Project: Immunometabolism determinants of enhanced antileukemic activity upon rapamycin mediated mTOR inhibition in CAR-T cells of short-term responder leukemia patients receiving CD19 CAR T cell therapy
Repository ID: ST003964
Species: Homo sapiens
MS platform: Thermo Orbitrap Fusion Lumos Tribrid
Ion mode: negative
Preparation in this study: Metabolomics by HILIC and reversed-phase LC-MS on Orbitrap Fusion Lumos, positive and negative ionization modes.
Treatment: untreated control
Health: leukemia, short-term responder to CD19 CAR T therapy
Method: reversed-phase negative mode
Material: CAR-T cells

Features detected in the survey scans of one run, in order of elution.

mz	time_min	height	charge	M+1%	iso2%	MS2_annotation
312.8853	1.12	3.5e6	-	-	-
434.8626	1.12	2.9e6	-	-	-
230.8999	1.12	2.8e6	-	-	-
302.8564	1.12	2.4e6	-	-	-
170.9443	1.12	2.0e6	-	-	-
363.0375	1.12	1.0e6	-	-	-
312.8643	1.12	8.5e5	-	-	-
278.8294	1.13	3.8e6	-	-	-
218.8740	1.13	2.4e6	-	-	-
220.8711	1.13	2.2e6	-	-	-
222.9157	1.13	1.5e6	-	-	-
268.8008	1.14	1.2e7	-	-	-
270.7979	1.14	7.6e6	-	-	-
266.8038	1.14	7.6e6	-	-	-
410.7420	1.14	4.5e6	-	-	-
352.7831	1.14	3.8e6	-	-	-
234.8689	1.14	3.7e6	-	-	-
468.7003	1.14	3.7e6	-	-	-
470.6974	1.14	3.2e6	-	-	-
292.8276	1.14	2.9e6	-	-	-
412.7390	1.14	2.8e6	-	-	-
350.7861	1.14	2.8e6	-	-	-
294.8246	1.14	2.7e6	-	-	-
408.7449	1.14	2.5e6	-	-	-
272.7949	1.14	2.5e6	-	-	-
236.8659	1.14	2.3e6	-	-	-
444.6742	1.14	2.3e6	-	-	-
384.7181	1.14	2.1e6	-	-	-
470.9228	1.14	1.9e6	-	-	-
412.9646	1.14	1.9e6	-	-	-
354.7801	1.14	1.7e6	-	-	-
284.7748	1.14	1.5e6	-	-	-
472.7421	1.14	1.4e6	-	-	-
528.8814	1.14	1.3e6	-	-	-
468.9260	1.14	1.3e6	-	-	-
530.7004	1.14	1.2e6	-	-	-
484.6731	1.14	1.1e6	-	-	-
426.7156	1.14	1.1e6	-	-	-
334.7930	1.14	1.0e6	-	-	-
472.9200	1.14	1.0e6	-	-	-
472.6944	1.14	1.0e6	-	-	-
392.7526	1.14	9.9e5	-	-	-
414.7360	1.14	9.3e5	-	-	-
530.8786	1.14	9.2e5	-	-	-
286.7720	1.14	9.1e5	-	-	-
532.6975	1.14	8.3e5	-	-	-
368.7568	1.14	8.0e5	-	-	-
295.0502	1.15	1.3e7	1	7	36
212.8869	1.15	7.3e6	-	-	-
270.8454	1.15	6.1e6	-	-	-
272.8425	1.15	5.6e6	-	-	-
330.8013	1.15	5.3e6	-	-	-
214.8840	1.15	4.9e6	-	-	-
152.8838	1.15	4.7e6	-	-	-
210.8423	1.15	4.6e6	-	-	-
150.8867	1.15	4.6e6	-	-	-
328.8043	1.15	4.0e6	-	-	-
388.7598	1.15	3.8e6	-	-	-
326.7598	1.15	3.2e6	-	-	-
208.8452	1.15	3.2e6	-	-	-
415.0093	1.15	2.9e6	-	-	-
353.0087	1.15	2.7e6	-	-	-
332.7984	1.15	2.6e6	-	-	-
328.7569	1.15	2.5e6	-	-	-
390.7569	1.15	2.5e6	-	-	-
390.8045	1.15	2.4e6	-	-	-
386.7628	1.15	2.3e6	-	-	-
392.8016	1.15	2.1e6	-	-	-
212.8394	1.15	2.1e6	-	-	-
355.0057	1.15	2.0e6	-	-	-
410.9676	1.15	1.9e6	-	-	-
274.8395	1.15	1.9e6	-	-	-
181.9661	1.15	1.7e6	-	-	-
472.9675	1.15	1.7e6	-	-	-
450.7603	1.15	1.6e6	-	-	-
324.7627	1.15	1.6e6	-	-	-
474.9646	1.15	1.2e6	-	-	-
414.7837	1.15	1.2e6	-	-	-
448.7633	1.15	1.2e6	-	-	-
412.7866	1.15	1.1e6	-	-	-
417.0063	1.15	1.0e6	-	-	-
530.9261	1.15	1.0e6	-	-	-
470.7449	1.15	1.0e6	-	-	-
532.9231	1.15	9.4e5	-	-	-
216.8810	1.15	8.5e5	-	-	-
590.8820	1.15	8.2e5	-	-	-
354.8278	1.15	8.2e5	-	-	-
108.9020	1.15	8.0e5	-	-	-
154.9284	1.16	2.3e7	-	-	-
237.0915	1.16	2.2e7	1	8	5	C8H18N2O4S [M-H]-
156.9254	1.16	7.6e6	-	-	-
160.8424	1.16	5.9e6	1	2	96
124.0075	1.16	4.5e6	-	-	-
274.8873	1.16	4.3e6	-	-	-
357.0505	1.16	4.0e6	1	9	4
332.8460	1.16	3.4e6	-	-	-
334.8430	1.16	2.0e6	-	-	-
164.8363	1.16	1.9e6	-	-	-
136.9175	1.16	1.7e6	-	-	-
276.8842	1.16	1.5e6	-	-	-
225.9866	1.16	1.1e6	-	-	-
145.0620	1.16	9.6e5	-	-	-
256.8768	1.16	8.5e5	-	-	-
452.8053	1.16	8.0e5	-	-	-
394.8464	1.17	2.0e6	-	-	-
204.0045	1.17	1.7e6	1	6	33
335.0687	1.17	1.5e6	1	9	-
243.9663	1.17	1.0e6	-	-	-
477.0094	1.17	9.4e5	-	-	-
215.0328	1.18	1.4e7	1	7	35
132.9466	1.18	1.1e7	-	-	-
146.0460	1.18	1.0e7	1	6	-	C5H9NO4 [M-H]-
134.9431	1.18	4.0e6	-	-	-
257.8115	1.18	3.7e6	1	2	104
217.0483	1.18	1.8e6	1	7	38
266.0048	1.18	1.6e6	-	-	-
261.8054	1.18	1.2e6	-	-	-
286.0604	1.18	1.1e6	1	9	-
128.0354	1.18	9.6e5	-	-	-
216.9286	1.19	8.5e6	-	-	-
198.9179	1.19	3.3e6	-	-	-
221.8347	1.19	1.8e6	-	-	-
223.8318	1.19	1.2e6	-	-	-
194.9470	1.20	9.9e6	-	-	-
176.9362	1.20	6.4e6	-	-	-
242.0802	1.20	1.2e6	1	8	-
134.8949	1.21	3.3e7	-	-	-
136.8919	1.21	1.2e7	-	-	-
336.8879	1.21	3.9e6	-	-	-
135.8949	1.21	3.9e6	1	7	31
314.9059	1.21	3.1e6	-	-	-
132.9005	1.21	1.7e6	-	-	-
456.8470	1.21	1.4e6	-	-	-
412.8830	1.21	8.3e5	-	-	-
319.8119	1.21	7.8e5	-	-	-
153.8690	1.24	4.8e6	-	-	-
155.8660	1.25	3.4e6	-	-	-
172.8430	1.26	2.5e6	-	-	-
174.8400	1.28	2.6e6	-	-	-
209.8088	1.28	1.7e6	-	-	-
207.8118	1.28	1.2e6	-	-	-
176.8371	1.28	9.2e5	-	-	-
211.8059	1.28	8.5e5	-	-	-
197.8083	1.31	6.6e7	-	-	-
199.8049	1.31	3.2e7	1	2	22
196.8121	1.31	1.1e6	-	-	-
322.0457	1.34	2.5e6	1	9	2
195.8119	1.36	5.2e7	-	-	-
193.8167	1.36	3.1e6	-	-	-
162.8397	1.36	3.0e6	-	-	-
198.8085	1.36	1.4e6	1	11	-
177.8453	1.37	1.2e6	-	-	-
179.8423	1.37	1.1e6	-	-	-
162.8394	1.41	2.0e6	-	-	-
196.8954	1.41	1.0e6	-	-	-
133.0144	1.50	4.5e6	1	5	1	C4H5O5-
225.8976	1.51	1.2e6	1	3	32
205.8400	1.53	4.1e6	1	2	91
565.0479	1.53	1.6e6	-	-	-	Uridine diphosphate glucose, C15H24N2O17P2 [M-H]-
209.8341	1.53	1.3e6	-	-	-
217.8658	1.53	9.1e5	-	-	-
215.8687	1.54	1.5e6	-	-	-
134.8947	1.57	2.4e6	-	-	-
160.8422	1.57	1.7e6	-	-	-
146.0459	1.57	1.1e6	1	6	-
116.9285	1.58	7.8e6	-	-	-
284.9635	1.58	1.3e6	1	6	97
117.9287	1.58	9.2e5	1	9	-
157.8631	1.58	9.1e5	-	-	-
136.8918	1.58	7.9e5	-	-	-
606.0747	1.60	3.5e6	1	20	5
380.9872	1.62	1.1e6	1	10	32
323.0287	1.63	3.4e7	1	10	2
670.0921	1.64	3.1e6	1	22	6
404.0146	1.64	2.9e6	1	12	32
444.0330	1.64	2.1e6	1	12	3
466.0147	1.64	1.4e6	1	14	4
692.0738	1.64	1.1e6	1	21	5
422.9540	1.64	9.3e5	1	18	10
346.0560	1.65	7.4e7	1	11	2
693.1189	1.65	4.7e6	1	24	6
414.0435	1.65	2.9e6	1	13	3	C11H14N5NaO9P-
445.9810	1.65	2.5e6	1	19	10
715.1009	1.65	1.7e6	1	26	6
235.9261	1.66	2.5e6	1	4	2
444.9730	1.66	1.3e6	-	-	-
540.0539	1.69	2.2e6	1	18	4
653.1402	1.69	1.6e6	1	25	7
458.0698	1.69	8.7e5	-	-	-
488.9990	1.69	7.6e5	1	20	-
306.0767	1.70	2.5e7	1	11	4
328.0586	1.70	3.5e6	1	11	4
286.1747	1.70	2.4e6	1	12	-
662.1024	1.70	1.6e6	1	28	6
124.1219	1.70	1.5e6	1	5	-
167.0211	1.70	1.3e6	1	5	-
174.0408	1.70	1.2e6	1	7	-
362.0508	1.71	1.0e7	1	11	2
243.9681	1.71	2.7e6	1	9	2
358.9881	1.71	1.3e6	1	19	-
146.9831	1.71	1.2e6	1	4	34
157.0119	1.71	1.2e6	1	5	-
135.0312	1.71	1.0e6	-	-	-
231.9676	1.72	5.3e6	1	5	1
201.0381	1.72	4.0e6	1	14	-
347.0400	1.72	2.8e6	1	11	3
213.8893	1.72	1.7e6	-	-	-
215.8862	1.72	1.1e6	-	-	-
117.9287	1.72	9.0e5	-	-	-
208.9833	1.72	8.4e5	-	-	-
147.0300	1.73	8.5e5	1	8	-
233.9469	1.73	8.0e5	-	-	-
114.0275	1.75	1.0e6	-	-	-
349.9888	1.77	7.8e5	1	15	-
195.0448	1.79	9.2e7	1	7	2
444.0089	1.79	4.6e6	1	16	6
413.0794	1.79	4.5e6	1	14	5
114.0276	1.79	2.0e6	1	6	-
113.0213	1.79	1.7e6	-	-	-
188.9802	1.79	1.6e6	-	-	-
465.9907	1.79	1.6e6	1	21	6
293.9621	1.80	5.0e6	-	-	-
194.0393	1.80	2.9e6	-	-	-
283.9331	1.80	2.0e6	-	-	-
294.9699	1.80	1.1e6	1	8	-
435.0614	1.80	1.0e6	1	13	6
191.0203	1.81	7.0e6	1	7	1	Citric acid, C6H8O7 [M-H]-
112.9854	1.89	1.5e8	1	2	-
226.9785	1.89	7.9e6	1	4	1
248.9604	1.90	3.9e6	-	-	-
507.8756	1.90	1.1e6	1	10	3
273.8272	1.93	2.2e6	1	3	96
351.8435	1.93	1.5e6	1	3	57
384.9355	1.93	1.1e6	1	6	-
112.9811	1.93	9.2e5	-	-	-
112.9817	1.94	1.0e6	-	-	-
196.0228	2.00	1.0e6	1	7	-
128.0353	2.01	1.9e7	1	6	1	C5H6NO3-
288.8770	2.02	1.3e6	1	6	89
611.1450	2.10	3.5e6	1	24	10
225.8974	2.10	1.1e6	-	-	-
207.9312	2.10	1.0e6	1	3	8
217.8656	2.11	7.6e5	-	-	-
235.9262	2.12	3.8e6	1	5	-
205.8398	2.12	1.9e6	1	2	95
215.8685	2.12	1.3e6	-	-	-
198.9363	2.12	1.0e6	-	-	-
197.8080	2.19	4.1e6	-	-	-
195.8111	2.19	3.4e6	-	-	-
199.8050	2.19	2.0e6	-	-	-
265.9668	2.19	1.9e6	-	-	-
265.0781	2.22	8.0e6	1	9	2
296.0077	2.22	5.2e6	-	-	-
281.8861	2.22	5.2e6	1	5	91
285.8801	2.22	1.5e6	1	4	11
287.0601	2.22	8.6e5	1	10	-
239.9438	2.22	8.2e5	1	11	33
121.0443	2.23	7.6e7	1	5	1
245.9094	2.23	2.4e6	1	3	62
220.9696	2.23	1.4e6	1	8	-
440.0418	2.23	9.9e5	1	16	4
297.0149	2.23	7.7e5	1	7	45
120.0387	2.24	1.5e6	-	-	-
116.9285	2.27	4.9e6	-	-	-
117.0194	2.27	1.1e6	1	4	-
205.8398	2.36	1.7e6	1	2	95
215.8685	2.36	1.1e6	1	2	63
207.9311	2.36	1.1e6	1	3	-
225.8974	2.36	9.5e5	-	-	-
235.9261	2.48	3.7e6	1	4	-
145.9309	2.63	7.7e5	-	-	-
267.0734	3.12	9.7e5	1	11	1
112.9856	3.52	2.0e6	-	-	-
116.9286	3.57	2.2e6	-	-	-
112.9857	4.44	2.1e6	-	-	-
116.9286	4.53	1.5e6	-	-	-
112.9857	4.59	1.9e6	-	-	-
233.0625	5.26	1.5e6	1	10	-
165.0751	5.27	4.0e6	1	9	-
716.2334	5.27	1.6e6	1	37	9
319.0133	5.27	1.1e6	1	13	7
596.1569	5.27	1.1e6	1	28	6
430.0746	5.27	1.1e6	-	-	-
431.0815	5.27	1.1e6	1	18	20
550.1512	5.27	1.0e6	1	39	8
112.9856	5.28	2.0e6	-	-	-
116.9286	5.45	1.3e6	-	-	-
112.9857	5.51	2.0e6	-	-	-
116.9286	6.94	1.0e6	-	-	-
116.9286	7.37	9.6e5	-	-	-
116.9286	7.91	8.8e5	-	-	-
198.9364	8.33	2.4e6	-	-	-
116.9286	8.33	8.2e5	-	-	-
112.9857	8.34	2.0e6	-	-	-
116.9286	8.42	7.8e5	-	-	-
116.9286	8.63	7.9e5	-	-	-
218.1034	8.89	1.1e6	1	9	-	C9H17NO5 [M-H]-
112.9856	8.98	2.1e6	-	-	-
174.9561	9.04	9.0e5	-	-	-
151.0707	9.07	2.0e7	-	-	-
106.0776	9.09	6.5e6	-	-	-
173.0526	9.12	8.9e6	-	-	-
219.0581	9.12	1.2e6	-	-	-
369.0946	9.12	1.2e6	-	-	-
151.0704	9.13	2.3e8	1	0	1
150.0684	9.13	1.1e7	-	-	-
325.1308	9.13	5.5e6	1	0	2
356.0605	9.13	5.1e6	1	33	2
347.1128	9.13	3.4e6	-	-	-
365.0760	9.13	2.4e6	1	7	7
341.0959	9.13	1.3e6	-	-	-
530.1204	9.13	1.1e6	1	7	3
379.0502	9.13	7.9e5	1	5	17
387.0581	9.14	9.2e5	1	8	-
116.9285	9.15	8.5e5	-	-	-
259.0033	9.16	8.3e5	-	-	-
295.9932	9.17	1.1e6	1	3	-
112.9856	9.36	2.3e6	-	-	-
198.9364	9.37	2.0e6	-	-	-
116.9286	9.37	9.1e5	-	-	-
112.9856	9.41	2.2e6	-	-	-
116.9285	9.41	8.2e5	-	-	-
112.9856	9.56	2.2e6	-	-	-
116.9285	9.74	1.0e6	-	-	-
116.9285	9.81	1.0e6	-	-	-
112.9856	9.88	2.3e6	-	-	-	C2F3O2-
116.9285	9.88	1.0e6	-	-	-
112.9856	9.95	2.3e6	-	-	-	C2F3O2-
116.9285	9.95	1.1e6	-	-	-
112.9856	10.00	2.2e6	-	-	-	C2F3O2-
178.0510	10.00	1.1e6	1	10	-
116.9285	10.01	1.1e6	-	-	-
116.9285	10.08	1.3e6	-	-	-
112.9856	10.17	2.4e6	-	-	-	C2F3O2-
116.9285	10.18	1.3e6	-	-	-
116.9285	10.31	1.4e6	-	-	-
112.9856	10.33	2.5e6	-	-	-	C2F3O2-
116.9285	10.38	1.5e6	-	-	-
112.9856	10.41	2.5e6	-	-	-	C2F3O2-
116.9285	10.41	1.5e6	-	-	-
116.9285	10.45	1.5e6	-	-	-
112.9856	10.46	2.6e6	-	-	-	C2F3O2-
116.9285	10.49	1.7e6	-	-	-
235.9261	10.54	3.0e6	-	-	-
173.0819	10.65	1.8e6	1	9	-	C8H13O4-
112.9856	10.74	3.2e6	-	-	-	C2F3O2-
116.9285	10.88	1.8e6	-	-	-
112.9856	10.92	2.9e6	-	-	-	C2F3O2-
261.1342	10.93	9.2e5	1	13	-	C12H21O6-
171.0663	10.94	3.7e6	1	9	-	C8H11O4-
127.0765	10.94	9.0e5	1	8	-
112.9856	10.96	2.9e6	-	-	-	C2F3O2-
112.9856	11.10	3.1e6	-	-	-	C2F3O2-
116.9285	11.12	2.0e6	-	-	-
174.9561	11.12	1.0e6	-	-	-
116.9285	11.15	2.0e6	-	-	-
187.0976	11.16	4.7e6	1	10	-	C9H15O4-
116.9285	11.25	2.1e6	-	-	-
227.0925	11.33	9.8e5	1	13	-	C11H15O5-
214.1448	11.40	8.3e5	1	11	-	C11H20NO3-
353.0488	11.45	3.4e6	1	20	4
116.9285	11.46	2.2e6	-	-	-
112.9856	11.53	3.5e6	-	-	-	C2F3O2-
228.9939	11.54	9.3e5	-	-	-	C4H3F6O4-
116.9285	11.61	2.5e6	-	-	-
201.1132	11.63	3.6e6	1	11	-	C10H17O4-
112.9856	11.66	3.3e6	-	-	-	C2F3O2-
299.1864	11.79	8.7e5	1	17	-	C16H27O5-
228.1605	11.82	3.4e6	1	14	-
116.9285	11.82	2.9e6	-	-	-
241.0105	11.83	8.7e5	1	8	-	C6H4F7O2-
116.9285	11.92	3.0e6	-	-	-
116.9285	11.96	3.0e6	-	-	-
259.0010	11.97	1.4e6	-	-	-
228.9909	11.97	1.1e6	-	-	-	C4H3F6O4-
112.9856	11.98	3.6e6	-	-	-	C2F3O2-
215.1287	12.05	3.7e6	1	13	6	C11H19O4-
116.9285	12.06	3.4e6	-	-	-
112.9856	12.06	3.4e6	-	-	-	C2F3O2-
247.0008	12.06	1.4e6	-	-	-
112.9856	12.20	3.6e6	-	-	-
242.1762	12.21	9.6e6	1	14	1	C13H24NO3-
116.9285	12.32	4.1e6	-	-	-
279.0071	12.32	1.8e6	1	7	-
116.9285	12.35	3.9e6	-	-	-
274.9953	12.35	7.7e5	-	-	-
112.9856	12.36	3.8e6	-	-	-	C2F3O2-
223.0000	12.36	1.2e6	1	7	-	C6H2F7O-
116.9285	12.40	4.5e6	-	-	-
246.9812	12.41	1.6e6	-	-	-
229.1445	12.44	2.1e6	1	15	-
273.0166	12.45	1.0e6	-	-	-
303.2178	12.45	8.0e5	1	16	-
116.9285	12.48	4.6e6	-	-	-
281.1756	12.48	1.2e6	1	16	-
192.9894	12.48	1.1e6	-	-	-
325.1657	12.48	8.3e5	1	21	-
264.9914	12.49	3.1e6	1	6	12
238.9948	12.49	1.1e6	-	-	-
218.9884	12.49	1.0e6	-	-	-
